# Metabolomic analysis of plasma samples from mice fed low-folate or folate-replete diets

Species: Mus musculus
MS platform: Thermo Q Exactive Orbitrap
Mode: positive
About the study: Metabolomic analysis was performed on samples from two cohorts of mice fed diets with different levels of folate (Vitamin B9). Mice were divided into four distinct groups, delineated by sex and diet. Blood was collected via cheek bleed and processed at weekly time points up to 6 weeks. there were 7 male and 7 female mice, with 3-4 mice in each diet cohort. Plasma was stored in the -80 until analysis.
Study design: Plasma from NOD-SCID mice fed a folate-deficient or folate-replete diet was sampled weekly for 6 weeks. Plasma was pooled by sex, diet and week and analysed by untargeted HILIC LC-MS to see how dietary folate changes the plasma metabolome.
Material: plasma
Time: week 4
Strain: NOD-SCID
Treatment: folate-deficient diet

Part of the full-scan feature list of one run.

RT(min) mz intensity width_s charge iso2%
15.22 404.858 5.1e4 73 - -
15.24 212.015 7.5e4 12 - -
15.24 87.044 5.8e4 147 - -
15.24 154.086 5.6e4 136 - -
15.24 128.071 5.0e4 27 - -
15.24 193.159 4.9e4 29 - -
15.24 353.207 4.2e4 22 - -
15.26 290.087 1.2e5 93 - -
15.26 105.954 4.7e4 32 - -
15.28 166.975 6.0e4 113 - -
15.28 126.066 4.5e4 15 - -
15.32 393.290 5.9e4 159 - -
15.32 251.047 4.8e4 9 - -
15.32 212.112 4.5e4 21 - -
15.34 136.950 4.9e4 9 - -
15.34 102.091 4.7e4 16 - -
15.36 300.885 5.0e4 28 - -
15.38 195.123 5.2e4 12 - -
15.40 213.160 5.0e4 74 - -
15.42 126.055 5.5e4 84 - -
15.44 122.006 5.3e4 38 - -
15.44 422.868 5.1e4 11 - -
15.44 300.928 4.6e4 20 - -
15.46 304.899 1.4e5 236 - -
15.46 167.034 5.3e4 20 - -
15.46 99.055 4.7e4 13 - -
15.48 371.315 5.2e4 29 - -
15.54 136.076 7.2e4 192 - -
15.54 140.959 4.9e4 91 - -
15.66 197.017 5.1e4 38 - -
15.73 790.363 5.8e4 11 - -
15.73 303.902 5.6e4 5 - -
15.75 97.991 1.3e5 322 - -
15.75 237.196 5.2e4 18 - -
15.75 164.930 4.8e4 21 - -
15.75 251.047 4.5e4 19 - -
15.77 226.180 9.0e4 187 - -
15.77 162.076 5.8e4 29 - -
15.77 229.199 5.0e4 12 - -
15.77 119.086 4.9e4 17 - -
15.77 422.868 4.4e4 11 - -
15.77 126.074 4.3e4 15 - -
15.79 284.870 3.1e5 18 - -
15.79 423.183 5.8e4 21 - -
15.79 115.075 5.2e4 16 - -
15.79 308.091 5.2e4 13 - -
15.79 300.844 5.0e4 6 - -
15.81 306.852 9.4e4 22 - -
15.83 364.836 5.9e4 13 - -
15.85 207.124 8.2e4 173 - -
15.85 257.968 6.0e4 158 - -
15.87 342.854 1.2e5 13 - -
15.87 212.081 9.8e4 69 - -
15.87 175.090 9.7e4 106 - -
15.87 190.050 8.4e4 319 - -
15.87 100.112 4.8e4 13 - -
15.89 337.899 2.0e5 17 - -
15.89 158.081 6.1e4 90 - -
15.91 393.290 5.4e4 21 - -
15.93 382.876 1.6e5 206 - -
15.95 212.012 1.4e5 106 - -
15.95 853.429 7.8e4 7 - -
15.95 231.143 4.9e4 9 - -
15.95 220.182 4.5e4 9 - -
15.97 211.169 5.7e4 13 - -
15.97 193.159 5.3e4 34 - -
15.97 81.045 4.6e4 9 - -
15.99 100.039 4.6e4 18 - -
16.01 261.121 1.5e5 151 - -
16.03 102.091 5.5e4 41 - -
16.05 172.097 5.2e4 41 - -
16.05 167.034 4.7e4 19 - -
16.07 195.123 7.3e4 147 - -
16.07 198.112 6.5e4 44 - -
16.09 84.044 8.0e4 423 - -
16.09 202.069 4.8e4 10 - -
16.11 172.116 1.4e5 192 - -
16.11 87.044 5.2e4 30 - -
16.11 213.160 4.9e4 9 - -
16.11 96.064 4.7e4 26 - -
16.11 395.919 4.6e4 7 - -
16.13 212.179 1.1e5 26 - -
16.13 96.957 6.7e4 240 - -
16.13 135.096 5.1e4 212 - -
16.13 110.071 5.0e4 34 - -
16.15 230.140 3.1e5 316 - -
16.15 400.887 1.2e5 228 - -
16.15 219.195 8.3e4 308 - -
16.15 384.220 7.9e4 133 - -
16.15 249.185 7.1e4 142 - -
16.15 190.107 5.4e4 47 - -
16.15 168.946 5.0e4 13 - -
16.15 140.082 4.6e4 21 - -
16.15 220.182 4.6e4 7 - -
16.15 417.864 4.5e4 10 - -
16.17 274.932 1.5e5 72 - -
16.17 212.081 1.2e5 29 - -
16.17 352.909 9.6e4 129 - -
16.17 318.938 8.7e4 186 - -
16.17 313.983 6.1e4 95 - -
16.17 107.070 6.0e4 61 - -
16.17 130.050 5.5e4 12 - -
16.17 420.332 5.4e4 34 - -
16.17 211.169 5.3e4 7 - -
16.17 169.134 5.2e4 30 - -
16.17 290.905 5.1e4 19 - -
16.17 121.028 4.9e4 30 - -
16.19 86.060 1.5e5 197 - -
16.19 218.936 8.4e4 205 - -
16.21 104.071 4.2e5 163 - -
16.21 166.097 1.7e5 328 - -
16.21 165.088 6.1e4 64 - -
16.21 250.178 5.6e4 24 - -
16.21 142.948 5.2e4 46 - -
16.21 428.275 5.1e4 23 - -
16.21 275.091 4.9e4 71 - -
16.21 130.032 4.5e4 10 - -
16.23 198.112 6.0e4 102 - -
16.25 212.127 6.6e4 57 - -
16.25 353.206 5.5e4 56 - -
16.25 115.075 5.0e4 16 - -
16.25 100.112 4.6e4 34 - -
16.27 274.994 5.7e4 29 - -
16.27 423.182 5.6e4 58 - -
16.27 303.903 4.4e4 11 - -
16.31 120.024 6.2e4 36 - -
16.33 153.091 4.7e4 24 - -
16.35 194.118 2.7e5 180 - -
16.35 165.113 1.6e5 298 - -
16.37 126.055 5.4e4 32 - -
16.39 322.910 1.0e5 239 - -
16.39 213.160 6.2e4 58 - -
16.39 228.232 4.9e4 12 - -
16.41 154.123 5.6e4 23 - -
16.43 220.182 4.7e4 43 - -
16.47 213.123 5.9e4 27 - -
16.47 167.034 5.8e4 49 - -
16.47 164.930 4.4e4 17 - -
16.50 142.086 8.4e4 203 - -
16.50 161.096 7.4e4 215 - -
16.50 237.196 5.8e4 21 - -
16.50 122.006 5.4e4 26 - -
16.50 180.102 4.6e4 15 - -
16.52 311.945 1.0e5 194 - -
16.54 212.081 1.2e5 17 - -
16.54 90.063 4.5e4 13 - -
16.56 126.103 2.5e5 280 - -
16.56 420.332 4.9e4 12 - -
16.56 371.315 4.7e4 12 - -
16.56 100.024 4.5e4 15 - -
16.56 290.034 4.2e4 18 - -
16.58 87.044 5.6e4 11 - -
16.58 119.086 4.5e4 11 - -
16.60 127.050 5.0e4 49 - -
16.62 212.127 6.7e4 86 - -
16.62 143.082 6.0e4 84 - -
16.62 74.068 4.5e4 12 - -
16.64 378.900 8.0e4 175 - -
16.64 137.096 6.2e4 186 - -
16.64 160.097 5.9e4 107 - -
16.64 393.290 4.9e4 13 - -
16.64 142.097 4.3e4 10 - -
16.66 170.117 8.0e4 147 - -
16.66 99.055 5.9e4 77 - -
16.66 231.124 5.1e4 44 - -
16.66 273.960 4.3e4 13 - -
16.68 115.095 5.3e4 19 - -
16.68 162.076 5.3e4 38 - -
16.68 110.071 4.8e4 24 - -
16.70 151.096 6.1e4 125 - -
16.70 251.047 5.3e4 16 - -
16.72 145.986 8.9e4 207 - -
16.72 154.123 4.8e4 16 - -
16.74 233.967 8.8e4 169 - -
16.76 158.118 4.7e4 18 - -
16.76 180.102 4.4e4 5 - -
16.78 352.921 9.3e4 135 - -
16.78 353.207 5.6e4 32 - -
16.84 156.077 1.9e5 179 - -
16.84 215.094 1.6e5 157 - -
16.84 173.137 8.5e4 272 - -
16.84 121.028 6.1e4 32 - -
16.84 167.107 5.8e4 9 - -
16.84 211.169 4.9e4 29 - -
16.84 139.112 4.4e4 19 - -
16.86 434.334 7.8e4 349 - -
16.86 428.275 5.3e4 29 - -
16.86 212.115 4.6e4 19 - -
16.88 139.050 1.2e5 140 - -
16.88 122.006 5.1e4 22 - -
16.88 100.112 4.6e4 6 - -
16.88 153.091 4.3e4 13 - -
16.88 151.087 4.3e4 10 - -
16.90 194.085 3.3e5 163 - -
16.92 212.087 3.0e5 134 - -
16.92 119.090 7.9e4 260 - -
16.92 126.066 6.9e4 139 - -
16.92 119.086 5.1e4 18 - -
16.92 142.098 4.9e4 11 - -
16.92 126.091 4.8e4 23 - -
16.94 119.040 6.5e4 19 - -
16.94 74.068 5.9e4 28 - -
16.94 171.100 5.3e4 15 - -
16.96 166.123 5.9e4 123 - -
16.96 190.107 5.4e4 45 - -
16.96 213.123 5.3e4 5 - -
16.98 212.084 3.1e5 180 - -
16.98 420.332 6.7e4 18 - -
16.98 172.097 6.2e4 22 - -
16.98 237.196 4.9e4 22 - -
17.00 212.013 1.3e5 63 - -
17.00 375.937 1.0e5 163 - -
17.00 251.047 6.5e4 68 - -
17.00 87.044 5.2e4 21 - -
17.02 144.993 4.9e4 67 - -
17.02 137.106 4.7e4 16 - -
17.04 193.159 6.3e4 108 - -
17.04 124.039 5.1e4 17 - -
17.06 212.112 6.7e4 137 - -
17.06 140.959 6.4e4 124 - -
17.06 154.123 6.0e4 12 - -
17.06 199.144 5.5e4 22 - -
17.08 140.118 7.0e4 272 - -
17.08 128.071 6.7e4 135 - -
17.08 133.086 4.6e4 18 - -
17.10 351.937 1.4e5 128 - -
17.10 209.069 9.2e4 122 - -
17.10 97.040 6.7e4 137 - -
17.10 99.055 5.7e4 10 - -
17.12 276.195 3.5e5 329 - -
17.12 212.109 1.2e5 81 - -
17.12 452.880 1.2e5 122 - -
17.12 178.123 6.7e4 283 - -
17.12 158.081 6.7e4 44 - -
17.12 274.994 5.0e4 43 - -
17.12 228.232 4.7e4 7 - -
17.12 110.071 4.5e4 32 - -
17.12 212.164 4.4e4 23 - -
17.12 142.948 4.4e4 5 - -
17.12 167.107 4.3e4 9 - -
17.14 193.095 2.4e5 130 - -
17.14 126.055 5.1e4 27 - -
17.14 156.102 4.9e4 27 - -
17.16 130.159 9.4e4 273 - -
17.16 129.066 6.1e4 151 - -
17.16 140.082 5.3e4 85 - -
17.20 256.984 5.9e4 24 - -
17.20 169.134 5.4e4 64 - -
17.22 212.081 1.3e5 79 - -
17.22 126.074 5.7e4 111 - -
17.22 172.097 5.6e4 18 - -
17.22 280.162 4.2e4 9 - -
17.24 278.903 1.1e5 214 - -
17.24 290.087 5.2e4 18 - -
17.24 371.315 5.1e4 27 - -
17.27 189.113 1.0e5 304 - -
17.27 202.934 6.6e4 22 - -
17.27 197.017 6.4e4 101 - -
17.27 353.206 5.9e4 23 - -
17.27 452.321 4.8e4 7 - -
17.29 344.892 6.7e4 73 - -
17.29 404.858 6.3e4 97 - -
17.29 165.088 4.9e4 15 - -
17.31 119.086 5.4e4 19 - -
17.33 192.131 7.6e4 379 - -
17.33 229.199 6.2e4 56 - -
17.33 142.097 5.4e4 19 - -
17.33 137.106 5.3e4 38 - -
17.33 174.001 5.3e4 15 - -
17.33 135.106 4.8e4 15 - -
17.33 81.045 4.8e4 40 - -
17.35 168.069 3.2e5 113 - -
17.35 277.199 8.0e4 159 - -
17.37 212.178 1.2e5 28 - -
17.37 244.933 9.3e4 109 - -
17.37 100.112 4.6e4 16 - -
17.39 183.102 5.7e4 39 - -
17.39 142.948 4.5e4 22 - -
17.41 133.101 4.3e4 7 - -
17.43 438.841 1.1e5 66 - -
17.43 212.078 5.9e4 23 - -
17.43 428.275 4.8e4 12 - -
17.45 374.903 2.2e5 106 - -
17.45 257.149 1.4e5 164 - -
17.45 119.040 5.8e4 32 - -
17.45 102.091 5.5e4 81 - -
17.45 420.332 5.5e4 19 - -
17.45 118.094 4.6e4 18 - -
17.45 366.210 4.4e4 10 - -
17.49 274.944 9.6e4 103 - -
17.49 136.950 6.8e4 117 - -
17.49 446.167 6.5e4 61 - -
17.49 162.076 5.1e4 28 - -
17.49 127.050 4.8e4 29 - -
17.51 162.929 1.1e5 117 - -
17.51 297.960 7.9e4 122 - -
17.51 421.173 7.5e4 119 - -
17.51 124.039 5.2e4 41 - -
17.51 212.164 4.6e4 23 - -
17.53 154.123 5.5e4 36 - -
17.53 240.918 5.4e4 46 - -
17.55 212.103 2.4e5 126 - -
17.55 240.142 7.4e4 204 - -
17.55 96.064 7.3e4 92 - -
17.55 220.182 5.4e4 18 - -
17.55 229.199 4.4e4 16 - -
17.55 146.081 4.4e4 15 - -
17.57 445.164 3.2e5 89 - -
17.57 202.180 2.3e5 280 - -
17.57 212.175 1.2e5 43 - -
17.59 257.967 4.4e4 10 - -
17.59 199.144 4.2e4 13 - -
17.61 273.960 5.2e4 34 - -
17.63 211.169 5.9e4 38 - -
17.65 155.107 3.0e5 301 - -
17.65 198.001 1.0e5 186 - -
17.65 217.107 9.2e4 217 - -
17.65 353.207 5.6e4 32 - -
17.65 82.014 5.2e4 17 - -
17.67 168.138 2.2e5 273 - -
17.67 202.069 7.9e4 70 - -
17.67 300.885 7.2e4 118 - -
17.67 212.078 5.2e4 16 - -
17.67 126.091 4.7e4 17 - -
17.69 252.048 2.0e5 130 - -
17.69 123.964 1.2e5 262 - -
17.69 109.076 7.0e4 286 - -
17.69 184.920 4.5e4 11 - -
17.69 110.071 4.5e4 12 - -
17.71 378.874 5.9e4 34 - -
17.73 186.944 1.8e5 46 - -
17.73 164.930 7.6e4 74 - -
17.73 422.868 7.3e4 100 - -
17.73 237.196 6.2e4 26 - -
17.73 158.081 4.7e4 15 - -
17.75 366.873 6.2e4 9 - -
17.77 296.926 1.3e5 36 - -
17.79 202.922 2.2e5 55 - -
17.79 266.914 9.4e4 39 - -
17.79 202.934 9.3e4 27 - -
17.79 120.024 7.4e4 85 - -
17.79 208.154 6.2e4 14 - -
17.79 335.157 5.5e4 80 - -
17.81 250.891 1.5e5 27 - -
17.81 292.908 1.1e5 11 - -
17.81 356.855 1.1e5 12 - -
17.81 226.937 1.1e5 17 - -
17.81 218.948 7.2e4 22 - -
17.81 186.912 6.6e4 21 - -
17.81 357.989 4.9e4 13 - -
17.83 290.884 1.7e5 13 - -
17.83 268.893 1.5e5 15 - -
17.83 308.886 1.1e5 11 - -
17.83 406.202 9.7e4 69 - -
17.83 374.856 9.1e4 8 - -
17.83 396.848 7.6e4 14 - -
17.83 414.849 6.0e4 8 - -
17.83 121.028 4.5e4 11 - -
17.85 358.879 8.7e4 7 - -
17.85 464.843 5.8e4 5 - -
17.85 87.044 5.6e4 56 - -
17.85 234.089 4.6e4 18 - -
17.87 172.097 5.1e4 21 - -
17.89 213.160 6.6e4 159 - -
17.89 135.107 5.1e4 7 - -
17.91 405.199 3.9e5 139 - -
17.91 199.169 8.6e4 310 - -
17.93 316.188 1.2e5 38 - -
17.93 413.265 1.1e5 37 - -
17.93 528.855 6.2e4 21 - -
17.93 97.040 5.3e4 13 - -
17.95 441.297 7.2e4 42 - -
17.95 189.148 6.4e4 29 - -
17.97 605.792 3.4e5 23 - -
17.97 773.756 1.6e5 7 - -
17.97 771.782 1.3e5 24 - -
17.97 751.773 1.1e5 23 - -
17.97 866.757 8.2e4 17 - -
17.97 968.777 7.0e4 7 - -
17.99 804.757 1.7e5 24 - -
17.99 897.755 1.2e5 19 - -
17.99 813.774 1.1e5 24 - -
17.99 393.863 9.8e4 24 - -
17.99 919.737 9.4e4 14 - -
17.99 99.055 6.5e4 46 - -
18.01 203.223 2.0e5 195 - -
18.01 822.792 1.9e5 24 - -
18.01 612.837 1.6e5 25 - -
18.01 709.782 1.4e5 19 - -
18.01 398.884 1.3e5 25 - -
18.01 572.805 1.2e5 24 - -
18.01 950.737 1.1e5 21 - -
18.01 802.782 9.5e4 21 - -
18.01 128.944 7.8e4 8 - -
18.01 448.850 6.5e4 8 - -
18.01 107.070 6.0e4 24 - -
18.01 301.141 5.6e4 18 - -
18.01 275.103 5.2e4 16 - -
18.03 194.115 4.3e5 27 - -
18.03 236.073 3.7e5 156 - -
